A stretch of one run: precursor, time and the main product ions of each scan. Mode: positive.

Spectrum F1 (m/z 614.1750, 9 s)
240.978 = 19, 553.918 = 38, 597.448 = 19, 612.579 = 19, 614.168 = 38, 614.178 = 100

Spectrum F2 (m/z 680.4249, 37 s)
89.060 = 5, 671.897 = 11, 672.417 = 11, 680.417 = 78, 680.428 = 72, 680.435 = 100

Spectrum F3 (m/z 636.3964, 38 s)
73.067 = 5, 627.886 = 17, 636.390 = 100, 636.401 = 50

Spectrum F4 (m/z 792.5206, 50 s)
158.114 = 8, 730.955 = 8, 734.443 = 75, 734.458 = 87, 734.466 = 100, 734.481 = 33, 734.496 = 33, 734.508 = 16, 792.515 = 24, 792.527 = 37

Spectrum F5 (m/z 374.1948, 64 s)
131.086 = 16, 195.056 = 12, 195.066 = 33, 213.068 = 16, 213.074 = 29, 213.080 = 29, 343.145 = 49, 343.150 = 49, 343.163 = 24, 374.196 = 100

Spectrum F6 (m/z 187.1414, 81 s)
55.057 = 20, 83.089 = 39, 88.018 = 39, 104.990 = 61, 127.955 = 39, 128.091 = 39, 145.099 = 100, 145.928 = 39, 159.068 = 61, 187.143 = 80

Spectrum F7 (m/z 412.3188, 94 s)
59.062 = 7, 412.317 = 100

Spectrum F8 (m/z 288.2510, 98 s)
106.082 = 20, 113.134 = 20, 253.217 = 20, 271.251 = 40, 271.258 = 70, 271.262 = 100, 271.269 = 70, 288.252 = 40

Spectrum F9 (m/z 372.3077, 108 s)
85.029 = 4, 355.104 = 11, 355.154 = 7, 355.181 = 7, 356.074 = 7, 372.304 = 55, 372.310 = 100

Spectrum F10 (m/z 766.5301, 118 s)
175.097 = 4, 735.711 = 4, 735.750 = 4, 736.854 = 4, 744.853 = 4, 749.495 = 4, 758.395 = 4, 766.521 = 76, 766.529 = 100, 766.537 = 52

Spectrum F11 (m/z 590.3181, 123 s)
573.397 = 49, 590.314 = 100

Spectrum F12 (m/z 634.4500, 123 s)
169.126 = 4, 572.166 = 4, 572.785 = 4, 572.829 = 4, 572.923 = 4, 573.383 = 4, 574.341 = 4, 617.415 = 11, 634.446 = 100, 634.453 = 74

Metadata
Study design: Plasma lipidomics of women with cervical intraepithelial neoplasia grades 1 and 2/3, cervical cancer, and healthy controls. The study asks how plasma lipids change along progression from normal to precancer to cancer.
Preparation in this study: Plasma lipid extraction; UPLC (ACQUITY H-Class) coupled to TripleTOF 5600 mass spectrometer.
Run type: pooled QC
Project: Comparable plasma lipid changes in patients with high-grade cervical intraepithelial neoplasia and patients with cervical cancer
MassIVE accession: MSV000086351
